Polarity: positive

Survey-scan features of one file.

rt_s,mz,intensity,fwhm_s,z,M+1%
494,141.958,4.6e1,4,-,-
496,241.879,1.9e1,4,-,-
496,115.960,1.7e1,6,-,-
497,159.959,1.8e1,6,-,-
499,100.504,3.0e1,9,-,-
499,154.986,1.6e1,11,-,-
499,156.961,1.4e1,5,-,-
499,126.957,8.1e0,5,-,-
500,186.952,6.2e1,4,-,-
500,110.014,3.1e1,21,-,-
500,110.016,2.3e1,8,-,-
500,115.962,2.3e1,11,-,-
500,169.973,2.2e1,7,-,-
500,117.926,9.2e0,8,-,-
501,145.925,1.9e1,6,-,-
501,157.994,1.5e1,14,-,-
501,165.981,8.1e0,6,-,-
501,228.193,1.8e1,10,-,-
502,112.514,1.2e1,5,-,-
502,129.999,9.1e0,8,-,-
503,143.956,1.1e1,6,-,-
503,182.976,1.6e1,4,-,-
504,130.963,6.7e1,56,-,-
504,112.013,4.6e1,19,-,-
504,139.982,2.4e1,9,-,-
504,171.984,1.7e1,6,-,-
505,112.517,8.1e0,5,-,-
506,186.953,5.7e1,8,-,-
506,236.938,8.1e0,6,-,-
507,182.964,1.2e1,5,-,-
507,184.980,1.2e1,4,-,-
507,112.014,4.7e1,10,-,-
508,114.974,9.1e0,4,-,-
509,184.974,1.6e1,3,-,-
511,142.972,1.0e1,4,-,-
511,143.958,2.1e1,11,-,-
511,112.959,1.3e1,3,-,-
512,169.976,2.0e1,3,-,-
512,114.969,1.1e1,4,-,-
512,158.000,1.6e1,4,-,-
512,130.004,8.9e0,2,-,-
513,186.954,5.7e1,5,-,-
514,159.962,1.9e1,4,-,-
517,141.959,4.9e1,4,-,-
517,241.879,2.1e1,6,-,-
517,112.957,1.9e1,3,-,-
517,115.964,1.6e1,4,-,-
518,143.950,2.0e1,4,-,-
518,265.093,1.7e1,6,-,-
519,111.514,1.4e1,14,-,-
519,112.512,1.2e1,2,-,-
519,126.957,1.1e1,5,-,-
520,153.972,9.1e0,2,-,-
520,115.965,2.2e1,4,-,-
520,157.999,1.9e1,8,-,-
520,100.005,9.1e0,5,-,-
521,186.951,4.7e1,7,-,-
521,145.928,1.4e1,4,-,-
522,169.968,1.4e1,5,-,-
523,114.966,1.4e1,15,-,-
523,111.518,1.4e1,9,-,-
523,130.004,8.1e0,5,-,-
525,184.984,1.1e1,6,-,-
526,113.014,1.2e1,10,-,-
526,111.978,2.5e1,5,-,-
526,112.957,2.3e1,6,-,-
526,157.086,1.2e1,6,-,-
527,145.926,1.8e1,8,-,-
527,110.015,3.0e1,29,-,-
527,265.102,1.1e1,4,-,-
528,112.013,4.7e1,20,-,-
528,143.955,1.7e1,4,-,-
528,186.953,5.6e1,7,-,-
530,157.083,1.5e1,4,-,-
530,100.008,9.1e0,3,-,-
531,169.971,1.7e1,4,-,-
531,171.990,1.6e1,6,-,-
532,157.079,1.2e1,6,-,-
534,143.952,1.7e1,7,-,-
534,156.960,1.4e1,4,-,-
535,141.956,4.9e1,7,-,-
535,100.007,1.3e1,2,-,-
536,258.886,1.2e1,5,-,-
537,159.955,1.4e1,6,-,-
537,143.060,9.1e0,2,-,-
538,157.074,1.1e1,3,-,-
538,102.010,8.7e0,4,-,-
539,466.215,2.3e1,10,-,-
539,169.976,2.0e1,8,-,-
540,425.128,1.7e1,5,-,-
540,139.984,2.2e1,12,-,-
540,236.929,8.1e0,5,-,-
541,111.515,2.0e1,12,-,-
541,112.958,1.7e1,11,-,-
541,155.965,8.1e0,3,-,-
541,281.095,1.3e1,5,-,-
541,474.239,9.1e0,5,-,-
541,487.095,8.1e0,5,-,-
542,419.220,4.6e1,3,-,-
542,105.068,3.9e1,15,-,-
542,141.956,4.6e1,8,-,-
542,111.981,3.5e1,21,-,-
542,121.064,2.3e1,7,-,-
542,165.978,8.1e0,5,-,-
543,241.874,1.8e1,8,-,-
543,159.958,1.1e1,7,-,-
543,410.160,3.8e1,5,-,-
543,115.961,2.0e1,26,-,-
543,486.079,1.8e1,4,-,-
544,267.118,2.0e1,5,-,-
544,143.955,1.8e1,10,-,-
544,145.933,1.4e1,5,-,-
545,128.949,6.0e1,26,-,-
546,388.177,6.1e1,4,-,-
547,158.002,1.9e1,8,-,-
547,112.960,1.9e1,3,-,-
547,241.876,1.7e1,3,-,-
547,171.988,1.6e1,4,-,-
547,130.005,1.0e1,6,-,-
547,184.977,1.7e1,4,-,-
548,410.164,3.8e1,5,-,-
548,156.960,1.3e1,5,-,-
548,112.515,1.0e1,16,-,-
549,139.987,2.4e1,9,-,-
549,420.208,1.0e1,5,-,-
549,303.881,9.1e0,5,-,-
549,389.177,1.6e1,7,-,-
550,182.972,1.1e1,3,-,-
550,486.092,1.0e1,4,-,-
553,165.982,9.7e0,12,-,-
553,388.173,6.3e1,9,-,-
553,466.217,1.8e1,5,-,-
553,114.969,1.6e1,8,-,-
554,141.955,4.5e1,5,-,-
554,157.999,1.8e1,6,-,-
555,111.983,2.3e1,6,-,-
555,236.937,1.0e1,3,-,-
555,110.016,2.8e1,7,-,-
555,121.064,1.6e1,5,-,-
556,419.217,4.1e1,4,-,-
557,142.968,9.5e0,8,-,-
558,388.172,5.1e1,5,-,-
558,139.981,2.1e1,2,-,-
558,113.009,1.0e1,19,-,-
558,130.963,5.5e1,10,-,-
558,105.069,2.2e1,4,-,-
558,420.220,1.3e1,3,-,-
558,474.232,8.1e0,10,-,-
559,128.949,5.7e1,11,-,-
559,184.975,1.8e1,6,-,-
559,145.953,9.6e0,6,-,-
559,145.929,1.4e1,5,-,-
560,139.987,2.0e1,4,-,-
561,186.954,5.5e1,13,-,-
561,113.961,6.0e1,48,-,-
561,143.954,2.0e1,3,-,-
562,157.998,1.6e1,5,-,-
562,141.955,4.2e1,3,-,-
563,110.014,3.4e1,23,-,-
564,140.995,1.1e1,4,-,-
564,100.009,8.1e0,6,-,-
564,111.980,2.2e1,5,-,-
565,101.064,9.1e0,2,-,-
566,113.014,1.1e1,7,-,-
566,130.004,9.1e0,6,-,-
567,130.964,4.7e1,12,-,-
567,100.006,9.1e0,5,-,-
568,114.966,1.3e1,4,-,-
568,182.964,1.3e1,5,-,-
569,117.961,1.3e1,8,-,-
570,159.962,1.0e1,3,-,-
570,111.517,2.0e1,13,-,-
570,157.082,1.4e1,14,-,-
571,111.978,2.4e1,5,-,-
571,165.983,8.1e0,8,-,-
572,187.948,8.1e0,5,-,-
572,114.965,1.3e1,4,-,-
573,186.954,5.7e1,12,-,-
573,143.953,2.3e1,2,-,-
573,169.975,1.9e1,4,-,-
573,112.516,1.1e1,4,-,-
574,115.965,2.1e1,4,-,-
574,145.925,1.7e1,4,-,-
575,112.958,1.9e1,9,-,-
575,130.005,8.9e0,3,-,-
575,101.068,8.1e0,10,-,-
576,143.956,1.7e1,7,-,-
576,111.978,2.1e1,11,-,-
576,157.072,9.6e0,3,-,-
577,115.960,2.3e1,4,-,-
578,154.982,1.7e1,5,-,-
578,158.004,1.4e1,5,-,-
579,139.984,2.6e1,16,-,-
580,169.976,1.7e1,5,-,-
580,156.967,1.5e1,7,-,-
580,112.513,1.0e1,10,-,-
580,130.006,1.0e1,2,-,-
581,182.974,1.6e1,7,-,-
581,113.017,9.3e0,5,-,-
581,157.078,1.7e1,2,-,-
581,111.515,1.4e1,8,-,-
581,140.994,1.1e1,11,-,-
582,142.984,1.3e1,6,-,-
583,241.882,1.6e1,7,-,-
583,156.963,1.0e1,6,-,-
584,183.077,1.1e1,3,-,-
585,100.009,1.0e1,8,-,-
585,115.959,2.3e1,9,-,-
587,241.875,1.9e1,3,-,-
587,140.991,1.0e1,4,-,-
587,145.925,1.4e1,3,-,-
588,100.010,8.1e0,4,-,-
589,141.956,4.9e1,28,-,-
590,113.014,1.4e1,5,-,-
591,111.981,2.1e1,9,-,-
591,241.880,1.7e1,5,-,-
592,110.014,3.0e1,11,-,-
592,158.001,1.4e1,10,-,-
592,186.955,5.4e1,18,-,-
592,115.962,2.4e1,13,-,-
592,157.082,1.6e1,7,-,-
592,112.954,1.6e1,8,-,-
592,140.993,1.1e1,5,-,-
593,154.985,1.6e1,5,-,-
594,139.983,2.5e1,6,-,-
595,113.011,1.2e1,5,-,-
595,126.955,1.0e1,3,-,-
596,241.885,2.0e1,5,-,-
596,111.516,1.8e1,5,-,-
596,171.987,1.3e1,6,-,-
596,128.949,5.2e1,31,-,-
596,117.949,1.1e1,3,-,-
596,101.071,9.1e0,4,-,-
598,115.966,2.1e1,5,-,-
599,303.880,1.2e1,5,-,-
599,114.962,1.1e1,3,-,-
599,186.951,4.6e1,6,-,-
599,460.268,1.1e1,6,-,-
600,241.881,2.9e1,7,-,-
600,101.508,8.7e0,3,-,-
601,112.517,1.2e1,4,-,-
601,186.955,4.7e1,11,-,-
602,156.962,1.0e1,4,-,-
602,100.007,8.1e0,11,-,-
603,111.979,2.0e1,7,-,-
603,143.958,2.0e1,7,-,-
604,159.960,1.7e1,6,-,-
605,138.977,8.1e0,3,-,-
605,100.507,2.6e1,9,-,-
606,159.954,1.1e1,6,-,-
606,158.003,1.3e1,2,-,-
607,111.983,2.8e1,6,-,-
607,415.205,2.2e1,13,-,-
607,130.002,9.7e0,14,-,-
607,303.881,9.1e0,6,-,-
608,145.922,1.0e1,9,-,-
608,241.878,1.6e1,4,-,-
609,699.342,4.6e1,7,-,-
609,353.263,4.9e1,8,-,-
609,497.302,1.6e1,3,-,-
609,112.951,1.4e1,6,-,-
610,113.012,1.4e1,9,-,-
610,446.242,1.2e1,4,-,-
611,258.887,8.6e0,2,-,-
611,140.993,1.5e1,12,-,-
612,186.951,3.7e1,5,-,-
613,128.948,4.4e1,4,-,-
613,159.960,1.1e1,4,-,-
614,111.516,2.6e1,15,-,-
614,115.960,2.4e1,10,-,-
614,694.381,2.2e1,6,-,-
614,182.969,1.8e1,4,-,-
615,111.978,2.0e1,10,-,-
615,137.991,9.1e0,4,-,-
616,130.963,4.7e1,23,-,-
616,476.267,4.6e1,6,-,-
616,699.334,4.4e1,7,-,-
617,112.957,1.5e1,9,-,-
617,143.067,8.1e0,5,-,-
617,184.979,2.2e1,4,-,-
617,241.882,2.1e1,10,-,-
618,154.985,1.2e1,5,-,-
618,113.013,1.2e1,5,-,-
619,169.978,1.7e1,7,-,-
619,171.989,1.5e1,4,-,-
620,157.080,1.4e1,10,-,-
621,102.022,1.0e1,4,-,-
622,337.223,1.7e1,3,-,-
622,346.282,1.5e1,6,-,-
622,117.957,1.1e1,2,-,-
622,115.963,2.1e1,5,-,-
622,169.972,1.5e1,3,-,-
623,239.887,8.1e0,5,-,-
624,519.318,5.7e1,8,-,-
624,700.355,2.7e1,5,-,-
624,695.372,1.3e1,5,-,-
624,159.967,1.2e1,7,-,-
625,677.356,1.1e1,5,-,-
626,111.517,2.5e1,6,-,-
626,335.249,2.4e1,6,-,-
626,730.258,3.5e1,3,-,-
626,111.980,1.9e1,5,-,-
626,368.148,9.1e0,5,-,-
627,115.967,2.1e1,3,-,-
627,701.353,1.0e1,5,-,-
627,110.015,3.4e1,46,-,-
627,169.975,1.6e1,4,-,-
628,112.511,1.2e1,5,-,-
628,101.064,1.0e1,4,-,-
629,519.309,5.2e1,4,-,-
629,261.216,1.4e1,5,-,-
629,700.330,2.6e1,4,-,-
629,157.995,1.4e1,4,-,-
629,171.990,9.2e0,6,-,-
629,144.977,8.1e0,5,-,-
629,243.892,8.1e0,5,-,-
630,694.389,3.3e1,3,-,-
630,126.959,9.2e0,4,-,-
630,353.261,6.8e1,11,-,-
630,159.959,1.1e1,5,-,-
630,182.957,1.1e1,4,-,-
631,115.962,2.3e1,12,-,-
631,157.079,1.4e1,4,-,-
631,730.282,3.7e1,4,-,-
632,367.144,1.8e1,2,-,-
632,335.249,3.7e1,11,-,-
632,540.298,1.4e1,9,-,-
632,139.020,9.1e0,3,-,-
633,112.953,1.5e1,6,-,-
635,143.961,2.6e1,8,-,-
635,128.947,5.3e1,15,-,-
635,139.985,3.6e1,11,-,-
635,477.270,2.7e1,8,-,-
635,100.009,1.2e1,8,-,-
636,452.226,1.0e1,4,-,-
637,141.958,4.6e1,12,-,-
637,113.961,6.1e1,61,-,-
637,145.933,2.1e1,4,-,-
638,699.336,4.4e1,4,1,47
638,540.306,1.5e1,5,-,-
638,117.960,1.3e1,6,-,-
638,100.006,1.0e1,9,-,-
639,157.084,1.6e1,5,-,-
639,130.964,3.4e1,26,-,-
639,143.957,2.1e1,4,-,-
639,452.221,1.1e1,4,-,-
640,140.991,1.6e1,5,-,-
640,159.961,1.1e1,3,-,-
641,113.012,1.7e1,12,-,-
642,694.394,2.1e1,4,-,-
642,111.981,2.4e1,9,-,-
642,115.959,2.0e1,5,-,-
643,112.954,1.5e1,3,-,-
644,184.977,2.6e1,4,-,-
644,694.377,1.8e1,4,-,-
644,143.953,2.6e1,3,-,-
645,353.264,4.4e1,5,-,-
645,101.070,1.0e1,11,-,-
645,243.885,8.7e0,5,-,-
646,128.950,4.7e1,13,-,-
646,145.958,1.7e1,4,-,-
646,169.975,1.2e1,4,-,-
646,477.281,1.9e1,6,-,-
646,261.214,1.1e1,6,-,-
646,695.405,9.1e0,4,-,-
647,141.959,5.6e1,4,-,-
647,145.927,1.3e1,5,-,-
647,520.277,2.5e1,6,-,-
647,184.981,2.4e1,6,-,-
648,111.516,2.6e1,6,-,-
648,112.512,1.6e1,8,-,-
648,137.958,8.1e0,3,-,-
649,277.213,5.1e1,4,-,-
649,157.080,1.3e1,8,-,-
649,112.958,1.3e1,9,-,-
651,128.949,4.5e1,33,-,-
652,157.999,1.4e1,4,-,-
652,111.975,1.6e1,4,-,-
654,115.961,2.4e1,8,-,-
654,139.987,2.8e1,4,-,-
654,165.985,1.4e1,4,-,-
655,186.955,4.3e1,12,-,-
655,519.322,5.5e1,6,-,-
656,139.984,3.8e1,3,-,-
656,114.961,8.1e0,4,-,-
657,112.959,1.5e1,4,-,-
658,130.963,2.8e1,8,-,-
658,334.245,2.8e1,4,-,-
659,111.980,2.9e1,5,-,-
659,487.236,2.0e1,3,-,-
660,334.238,2.6e1,4,-,-
660,558.150,1.2e1,6,-,-
660,101.069,1.2e1,3,-,-
660,117.954,1.2e1,7,-,-
660,144.980,1.0e1,6,-,-
661,141.957,4.6e1,9,-,-
661,157.079,1.6e1,7,1,19
661,100.010,1.1e1,9,-,-
661,100.506,3.5e1,62,-,-
661,140.993,1.7e1,15,-,-
